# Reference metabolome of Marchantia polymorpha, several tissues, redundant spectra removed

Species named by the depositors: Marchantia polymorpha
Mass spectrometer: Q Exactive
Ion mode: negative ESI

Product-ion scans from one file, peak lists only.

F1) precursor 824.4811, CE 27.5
mass & I \\
61.9869 & 999 \\

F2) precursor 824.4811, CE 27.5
mass & I \\
61.9869 & 999 \\

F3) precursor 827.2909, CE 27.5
mass & I \\
83.0488 & 33 \\
93.0331 & 42 \\
106.0412 & 88 \\
107.0489 & 224 \\
125.0596 & 81 \\
151.0391 & 145 \\
169.0495 & 88 \\
213.0916 & 313 \\
257.0820 & 559 \\
275.0927 & 999 \\

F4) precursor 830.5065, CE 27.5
mass & I \\
82.9527 & 460 \\
83.0236 & 33 \\
84.0077 & 999 \\
249.1855 & 177 \\
277.2176 & 298 \\

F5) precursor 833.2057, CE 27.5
mass & I \\
108.0440 & 33 \\
120.0442 & 366 \\
138.0550 & 74 \\
150.0548 & 74 \\
162.0550 & 269 \\
168.0656 & 186 \\
206.0453 & 181 \\
269.0464 & 31 \\
339.0994 & 31 \\
357.1090 & 55 \\
387.1201 & 999 \\

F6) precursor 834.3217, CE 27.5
mass & I \\
94.0284 & 183 \\
96.0070 & 90 \\
99.0077 & 120 \\
120.0806 & 156 \\
124.0027 & 999 \\
174.0399 & 105 \\
175.0863 & 111 \\
187.0858 & 110 \\
203.0821 & 163 \\
219.0772 & 156 \\
231.0778 & 558 \\
239.1197 & 100 \\
264.0899 & 111 \\
279.1143 & 268 \\
291.0992 & 174 \\
622.8698 & 93 \\
724.2647 & 224 \\
756.2906 & 277 \\
774.3067 & 184 \\
784.2869 & 129 \\
816.3121 & 559 \\
834.3215 & 390 \\

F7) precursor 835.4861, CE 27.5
mass & I \\
59.0124 & 94 \\
101.0230 & 46 \\
109.0643 & 33 \\
163.1119 & 58 \\
185.1175 & 43 \\
191.1437 & 77 \\
207.1021 & 35 \\
225.1134 & 36 \\
245.1913 & 125 \\
249.1860 & 648 \\
253.0926 & 122 \\
277.2179 & 69 \\
289.1812 & 999 \\
307.1917 & 312 \\
525.2720 & 37 \\

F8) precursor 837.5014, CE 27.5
mass & I \\
59.0123 & 161 \\
59.0150 & 50 \\
71.0126 & 55 \\
101.0230 & 95 \\
235.0808 & 80 \\
249.1856 & 547 \\
253.0948 & 253 \\
263.1657 & 71 \\
277.2174 & 999 \\
281.1767 & 273 \\
291.1969 & 341 \\
309.2074 & 955 \\
380.4234 & 55 \\
443.7339 & 57 \\
545.2983 & 171 \\
628.6886 & 62 \\
777.4764 & 102 \\

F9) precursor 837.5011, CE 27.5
mass & I \\
59.0124 & 95 \\
71.0124 & 40 \\
89.0229 & 39 \\
101.0231 & 36 \\
163.1121 & 31 \\
165.1273 & 59 \\
247.2062 & 74 \\
249.1859 & 885 \\
253.0927 & 134 \\
291.1968 & 961 \\
309.2073 & 999 \\

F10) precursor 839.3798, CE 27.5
mass & I \\
102.0548 & 262 \\
114.0547 & 172 \\
127.0864 & 146 \\
128.0341 & 965 \\
146.0448 & 163 \\
153.0660 & 285 \\
165.1022 & 249 \\
166.0862 & 183 \\
167.0815 & 119 \\
171.0766 & 459 \\
195.1133 & 162 \\
208.1088 & 158 \\
209.0925 & 237 \\
212.1398 & 251 \\
226.1192 & 257 \\
227.1033 & 127 \\
244.1295 & 128 \\
256.1302 & 165 \\
342.1306 & 150 \\
367.1990 & 274 \\
496.2408 & 398 \\
839.3795 & 999 \\

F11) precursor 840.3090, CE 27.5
mass & I \\
120.0442 & 767 \\
122.0598 & 303 \\
138.0549 & 227 \\
147.0315 & 470 \\
148.0394 & 487 \\
150.0550 & 420 \\
160.0394 & 296 \\
168.0655 & 275 \\
265.0976 & 306 \\
277.0977 & 236 \\
279.1140 & 252 \\
424.1297 & 302 \\
426.1462 & 513 \\
438.1465 & 239 \\
633.1994 & 381 \\
651.2112 & 729 \\
652.2177 & 259 \\
683.2372 & 519 \\
790.2762 & 292 \\
808.2850 & 999 \\
822.3040 & 259 \\
840.3121 & 580 \\

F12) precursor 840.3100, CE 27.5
mass & I \\
120.0441 & 349 \\
138.0551 & 112 \\
147.0315 & 91 \\
148.0394 & 108 \\
150.0550 & 147 \\
160.0395 & 203 \\
168.0654 & 149 \\
239.0819 & 106 \\
252.0902 & 100 \\
265.0983 & 170 \\
267.1142 & 286 \\
277.0977 & 89 \\
311.1038 & 734 \\
384.1349 & 83 \\
426.1475 & 132 \\
438.1460 & 111 \\
589.2098 & 192 \\
633.1992 & 129 \\
651.2115 & 471 \\
665.2253 & 176 \\
683.2365 & 999 \\
684.2435 & 94 \\

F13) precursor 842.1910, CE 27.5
mass & I \\
96.9587 & 999 \\
143.0450 & 36 \\
272.0891 & 98 \\
471.1278 & 33 \\

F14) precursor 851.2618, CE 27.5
mass & I \\
59.0124 & 72 \\
71.0124 & 48 \\
85.0280 & 118 \\
95.0125 & 31 \\
99.0073 & 42 \\
99.0438 & 54 \\
113.0231 & 213 \\
117.0332 & 33 \\
175.0239 & 112 \\
269.0457 & 999 \\
405.1768 & 53 \\
445.0779 & 250 \\

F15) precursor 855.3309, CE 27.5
mass & I \\
71.0123 & 735 \\
89.0230 & 699 \\
94.0283 & 523 \\
120.0444 & 243 \\
120.0806 & 480 \\
134.0602 & 554 \\
138.0549 & 294 \\
150.0550 & 525 \\
264.0910 & 352 \\
277.0982 & 363 \\
278.1063 & 265 \\
279.1133 & 999 \\
625.2321 & 285 \\
643.2420 & 350 \\
657.2570 & 303 \\
675.2669 & 719 \\
698.2563 & 268 \\
795.3169 & 560 \\
805.2979 & 410 \\
823.3006 & 707 \\
837.3221 & 399 \\
855.3330 & 775 \\

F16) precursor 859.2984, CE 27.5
mass & I \\
106.0652 & 51 \\
120.0113 & 40 \\
128.0341 & 235 \\
134.0599 & 103 \\
136.0754 & 67 \\
171.0768 & 71 \\
213.1033 & 83 \\
231.0435 & 31 \\
239.1175 & 44 \\
241.1345 & 69 \\
249.0548 & 131 \\
251.1195 & 72 \\
253.1353 & 66 \\
267.1143 & 225 \\
279.1143 & 147 \\
285.1245 & 152 \\
565.2495 & 83 \\
609.2361 & 999 \\
610.2418 & 32 \\

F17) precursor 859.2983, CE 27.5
mass & I \\
86.0232 & 33 \\
106.0650 & 101 \\
127.0866 & 48 \\
128.0341 & 287 \\
134.0598 & 231 \\
171.0767 & 107 \\
213.1028 & 83 \\
238.1105 & 35 \\
239.1188 & 73 \\
241.1340 & 80 \\
249.0553 & 163 \\
253.1342 & 69 \\
267.1142 & 190 \\
279.1139 & 120 \\
285.1248 & 225 \\
565.2486 & 42 \\
609.2357 & 999 \\

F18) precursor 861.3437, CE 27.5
mass & I \\
121.0283 & 84 \\
198.0679 & 40 \\
209.0602 & 42 \\
210.0681 & 79 \\
403.1339 & 63 \\
405.1495 & 32 \\
421.1450 & 45 \\
423.1606 & 562 \\
437.1760 & 999 \\

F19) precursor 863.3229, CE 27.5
mass & I \\
121.0284 & 134 \\
136.0156 & 48 \\
210.0683 & 31 \\
211.0759 & 35 \\
226.0632 & 137 \\
227.0707 & 32 \\
299.1084 & 42 \\
333.1145 & 88 \\
423.1606 & 899 \\
439.1554 & 999 \\

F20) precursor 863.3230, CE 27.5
mass & I \\
121.0283 & 123 \\
226.0633 & 119 \\
299.1059 & 35 \\
315.1034 & 44 \\
317.1180 & 31 \\
333.1133 & 70 \\
405.1488 & 40 \\
423.1605 & 872 \\
439.1552 & 999 \\
440.1586 & 35 \\

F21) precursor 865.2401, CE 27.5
mass & I \\
83.0487 & 57 \\
107.0489 & 41 \\
125.0595 & 110 \\
169.0491 & 63 \\
267.0345 & 61 \\
269.0499 & 999 \\
275.0919 & 69 \\
287.0604 & 310 \\
295.0307 & 43 \\
313.0399 & 852 \\
331.0502 & 55 \\
357.0292 & 74 \\
377.1088 & 31 \\
395.1186 & 31 \\
465.1390 & 86 \\
483.1508 & 63 \\
509.1286 & 151 \\
527.1396 & 212 \\
545.1495 & 101 \\
553.1182 & 220 \\
589.1401 & 87 \\

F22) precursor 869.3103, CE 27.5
mass & I \\
195.0809 & 35 \\
209.0598 & 88 \\
210.0682 & 72 \\
298.1003 & 31 \\
299.1066 & 48 \\
405.1498 & 119 \\
423.1605 & 346 \\
444.1339 & 35 \\
445.1422 & 999 \\
446.1447 & 38 \\
476.1234 & 41 \\

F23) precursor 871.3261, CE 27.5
mass & I \\
108.0441 & 56 \\
120.0442 & 263 \\
122.0598 & 75 \\
138.0549 & 106 \\
150.0548 & 191 \\
168.0656 & 137 \\
201.1023 & 53 \\
229.0980 & 82 \\
301.1195 & 74 \\
319.1303 & 410 \\
339.0985 & 74 \\
374.1505 & 99 \\
392.1609 & 116 \\
416.1599 & 61 \\
434.1722 & 64 \\
597.2342 & 75 \\
641.2248 & 120 \\
659.2380 & 341 \\
661.2514 & 61 \\
673.2529 & 197 \\
691.2626 & 999 \\
839.2955 & 47 \\

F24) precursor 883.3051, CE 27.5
mass & I \\
63.9665 & 102 \\
299.1121 & 137 \\
423.1596 & 999 \\
449.9234 & 133 \\
558.8660 & 144 \\

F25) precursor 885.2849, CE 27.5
mass & I \\
92.1294 & 44 \\
195.0817 & 44 \\
209.0607 & 121 \\
210.0679 & 74 \\
299.1089 & 115 \\
317.9851 & 39 \\
354.1357 & 37 \\
405.1495 & 114 \\
423.1608 & 999 \\
424.1635 & 62 \\
460.2810 & 39 \\
461.1161 & 765 \\

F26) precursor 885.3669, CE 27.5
mass & I \\
70.0284 & 148 \\
96.0077 & 178 \\
106.0411 & 72 \\
114.0183 & 409 \\
160.0758 & 43 \\
212.1076 & 202 \\
224.1075 & 61 \\
256.0979 & 265 \\
309.1245 & 56 \\
327.1353 & 32 \\
371.1250 & 999 \\

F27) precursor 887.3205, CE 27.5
mass & I \\
94.0284 & 164 \\
120.0443 & 285 \\
120.0805 & 142 \\
138.0549 & 192 \\
150.0549 & 164 \\
168.0659 & 132 \\
237.1043 & 74 \\
264.0894 & 70 \\
277.1005 & 75 \\
279.1149 & 250 \\
285.0410 & 177 \\
291.1143 & 63 \\
323.1025 & 65 \\
430.1771 & 73 \\
487.1779 & 79 \\
536.2054 & 119 \\
633.2582 & 112 \\
643.2499 & 190 \\
661.2510 & 364 \\
663.2673 & 79 \\
675.2692 & 254 \\
693.2787 & 999 \\

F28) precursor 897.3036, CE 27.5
mass & I \\
71.0124 & 53 \\
85.0280 & 119 \\
99.0073 & 34 \\
99.0437 & 141 \\
101.0230 & 43 \\
113.0231 & 202 \\
125.0230 & 44 \\
175.0238 & 99 \\
269.0457 & 999 \\
349.1862 & 37 \\
445.0779 & 261 \\
451.2188 & 155 \\

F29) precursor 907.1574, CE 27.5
mass & I \\
85.0281 & 56 \\
113.0231 & 100 \\
175.0238 & 45 \\
268.0375 & 45 \\
269.0457 & 168 \\
285.0406 & 999 \\
445.0777 & 35 \\
461.0730 & 285 \\

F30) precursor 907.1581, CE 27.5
mass & I \\
133.0283 & 72 \\
151.0026 & 41 \\
285.0406 & 999 \\
461.0729 & 339 \\

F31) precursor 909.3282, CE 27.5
mass & I \\
121.0282 & 118 \\
136.0152 & 42 \\
225.0557 & 42 \\
226.0630 & 115 \\
258.0539 & 31 \\
333.1133 & 88 \\
439.1554 & 999 \\
440.1594 & 46 \\
469.1658 & 82 \\

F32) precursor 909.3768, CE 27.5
mass & I \\
71.0124 & 361 \\
73.0281 & 447 \\
83.0124 & 107 \\
85.0281 & 71 \\
89.0230 & 269 \\
99.0437 & 999 \\
101.0230 & 725 \\
113.0230 & 267 \\
113.0592 & 61 \\
119.0337 & 143 \\
123.0439 & 328 \\
125.0231 & 595 \\
141.0544 & 65 \\
143.0337 & 149 \\
149.0447 & 91 \\
153.0542 & 58 \\
161.0445 & 505 \\
179.0552 & 144 \\
221.0661 & 86 \\
263.0774 & 161 \\
323.0985 & 506 \\
473.2032 & 897 \\

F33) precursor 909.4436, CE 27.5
mass & I \\
121.0282 & 34 \\
210.0679 & 40 \\
212.0843 & 46 \\
423.1605 & 999 \\

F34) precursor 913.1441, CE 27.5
mass & I \\
113.0231 & 33 \\
117.0334 & 51 \\
149.0232 & 46 \\
151.0027 & 53 \\
268.0378 & 180 \\
269.0457 & 999 \\
291.0275 & 118 \\
311.0562 & 46 \\
467.0597 & 682 \\
913.1476 & 67 \\

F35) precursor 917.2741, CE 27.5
mass & I \\
121.0285 & 39 \\
226.0634 & 48 \\
477.1112 & 999 \\

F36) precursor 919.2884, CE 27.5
mass & I \\
71.0124 & 115 \\
73.0281 & 108 \\
83.0123 & 33 \\
85.0281 & 111 \\
89.0230 & 64 \\
99.0074 & 38 \\
99.0437 & 275 \\
101.0230 & 199 \\
113.0230 & 269 \\
117.0333 & 32 \\
119.0336 & 32 \\
123.0438 & 68 \\
125.0231 & 175 \\
143.0337 & 38 \\
149.0444 & 37 \\
161.0445 & 74 \\
175.0240 & 86 \\
221.0663 & 31 \\
269.0457 & 999 \\
429.2151 & 40 \\
445.0780 & 241 \\
473.2032 & 386 \\

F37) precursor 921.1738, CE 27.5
mass & I \\
71.0125 & 62 \\
85.0281 & 184 \\
99.0076 & 62 \\
113.0231 & 321 \\
175.0240 & 159 \\
256.0374 & 42 \\
269.0453 & 169 \\
284.0327 & 845 \\
299.0561 & 999 \\
475.0883 & 642 \\

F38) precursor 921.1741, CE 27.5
mass & I \\
71.0124 & 77 \\
72.9917 & 33 \\
75.0073 & 39 \\
85.0281 & 164 \\
87.0074 & 35 \\
95.0123 & 39 \\
96.9588 & 35 \\
99.0074 & 90 \\
99.0437 & 45 \\
103.0024 & 53 \\
113.0231 & 336 \\
175.0241 & 171 \\
256.0392 & 38 \\
269.0463 & 221 \\
270.0486 & 53 \\
284.0327 & 935 \\
299.0563 & 999 \\
445.0778 & 39 \\
475.0884 & 755 \\
475.1579 & 36 \\

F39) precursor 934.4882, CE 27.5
mass & I \\
121.0281 & 36 \\
225.0551 & 99 \\
226.0630 & 37 \\
241.2172 & 49 \\
331.0981 & 42 \\
438.1478 & 178 \\
453.1710 & 999 \\
466.2946 & 35 \\

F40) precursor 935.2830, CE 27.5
mass & I \\
133.0282 & 59 \\
151.0027 & 40 \\
285.0405 & 999 \\
461.0729 & 403 \\

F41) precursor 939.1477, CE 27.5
mass & I \\
133.0280 & 92 \\
151.0026 & 57 \\
165.0186 & 36 \\
285.0404 & 660 \\
286.0439 & 44 \\
301.0355 & 999 \\
461.0731 & 282 \\
477.0676 & 501 \\

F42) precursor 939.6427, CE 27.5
mass & I \\
83.0487 & 8 \\
225.1603 & 7 \\
451.3282 & 9 \\
903.6648 & 35 \\
939.6425 & 999 \\

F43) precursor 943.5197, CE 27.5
mass & I \\
101.0232 & 609 \\
136.9816 & 566 \\
155.1959 & 431 \\
277.2182 & 803 \\
397.1346 & 862 \\
525.5709 & 517 \\
704.9379 & 588 \\
943.5308 & 999 \\

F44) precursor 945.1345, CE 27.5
mass & I \\
151.0023 & 41 \\
256.0379 & 105 \\
284.0328 & 437 \\
285.0406 & 617 \\
307.0228 & 139 \\
325.0191 & 31 \\
483.0546 & 999 \\

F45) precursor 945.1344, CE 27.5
mass & I \\
133.0282 & 53 \\
151.0025 & 53 \\
284.0327 & 86 \\
285.0406 & 999 \\
307.0228 & 73 \\
483.0546 & 702 \\

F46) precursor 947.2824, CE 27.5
mass & I \\
71.0124 & 198 \\
73.0279 & 46 \\
85.0281 & 138 \\
89.0229 & 173 \\
99.0074 & 43 \\
99.0437 & 606 \\
101.0230 & 227 \\
113.0231 & 236 \\
119.0337 & 58 \\
125.0231 & 460 \\
143.0337 & 48 \\
161.0445 & 83 \\
175.0238 & 62 \\
195.1018 & 54 \\
269.0457 & 999 \\
339.1444 & 48 \\
357.1555 & 175 \\
399.1663 & 470 \\
439.1970 & 63 \\
445.0780 & 205 \\
457.2080 & 152 \\
501.1981 & 928 \\

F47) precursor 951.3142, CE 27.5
mass & I \\
133.0282 & 42 \\
151.0026 & 33 \\
285.0406 & 999 \\
461.0729 & 429 \\

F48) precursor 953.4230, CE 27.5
mass & I \\
70.0282 & 157 \\
96.0077 & 246 \\
109.0394 & 215 \\
113.0706 & 190 \\
114.0182 & 210 \\
123.0553 & 270 \\
127.0501 & 832 \\
129.1021 & 253 \\
141.0663 & 148 \\
153.0661 & 299 \\
170.0929 & 358 \\
212.1402 & 627 \\
237.1357 & 192 \\
281.1256 & 223 \\
299.1360 & 192 \\
495.2597 & 206 \\
707.2991 & 386 \\
723.3693 & 271 \\
820.3847 & 228 \\
821.3680 & 359 \\
935.4122 & 999 \\
953.4294 & 507 \\

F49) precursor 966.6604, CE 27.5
mass & I \\
81.0329 & 29 \\
83.0487 & 90 \\
91.1073 & 21 \\
96.9584 & 35 \\
157.1247 & 20 \\
159.0707 & 23 \\
225.1607 & 46 \\
226.1635 & 32 \\
259.1045 & 25 \\
620.1608 & 24 \\
628.2083 & 25 \\
891.3837 & 26 \\
904.6525 & 62 \\
905.6740 & 298 \\
906.6735 & 382 \\
966.6613 & 999 \\

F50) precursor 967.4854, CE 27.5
mass & I \\
121.0282 & 42 \\
225.0555 & 110 \\
226.0626 & 33 \\
277.2172 & 63 \\
331.0981 & 63 \\
438.1478 & 189 \\
453.1710 & 999 \\
498.0930 & 38 \\
513.1141 & 54 \\

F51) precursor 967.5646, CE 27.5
mass & I \\
71.0124 & 176 \\
73.0279 & 42 \\
85.0279 & 60 \\
87.0073 & 55 \\
89.0230 & 234 \\
97.0281 & 39 \\
101.0231 & 237 \\
113.0231 & 121 \\
119.0335 & 55 \\
125.0232 & 100 \\
161.0444 & 65 \\
179.0553 & 47 \\
235.0827 & 85 \\
249.1860 & 829 \\
277.2174 & 999 \\
287.0780 & 37 \\
305.0880 & 37 \\
379.1250 & 172 \\
397.1353 & 657 \\
415.1463 & 137 \\

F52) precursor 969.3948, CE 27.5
mass & I \\
71.0123 & 187 \\
73.0279 & 253 \\
89.0230 & 135 \\
99.0438 & 652 \\
101.0231 & 415 \\
113.0230 & 178 \\
123.0437 & 133 \\
125.0234 & 492 \\
139.0361 & 147 \\
143.0342 & 118 \\
149.0443 & 165 \\
153.0523 & 175 \\
161.0445 & 168 \\
181.0477 & 84 \\
221.0653 & 110 \\
225.0381 & 519 \\
285.0601 & 115 \\
298.8835 & 85 \\
345.0828 & 103 \\
429.2137 & 92 \\
473.2029 & 999 \\
969.3896 & 296 \\

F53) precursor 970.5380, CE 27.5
mass & I \\
249.1860 & 747 \\
250.1896 & 714 \\
277.2176 & 863 \\
278.2215 & 999 \\
339.1660 & 458 \\
396.8340 & 459 \\
790.1310 & 530 \\

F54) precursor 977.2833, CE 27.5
mass & I \\
439.1562 & 49 \\
449.1060 & 66 \\
459.0930 & 62 \\
461.1399 & 31 \\
477.1021 & 958 \\
495.1132 & 139 \\
509.0916 & 52 \\
537.1232 & 999 \\
539.1035 & 65 \\
917.2640 & 199 \\

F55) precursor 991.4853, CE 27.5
mass & I \\
121.0282 & 35 \\
225.0553 & 114 \\
301.2178 & 44 \\
331.0975 & 57 \\
438.1474 & 198 \\
453.1710 & 999 \\
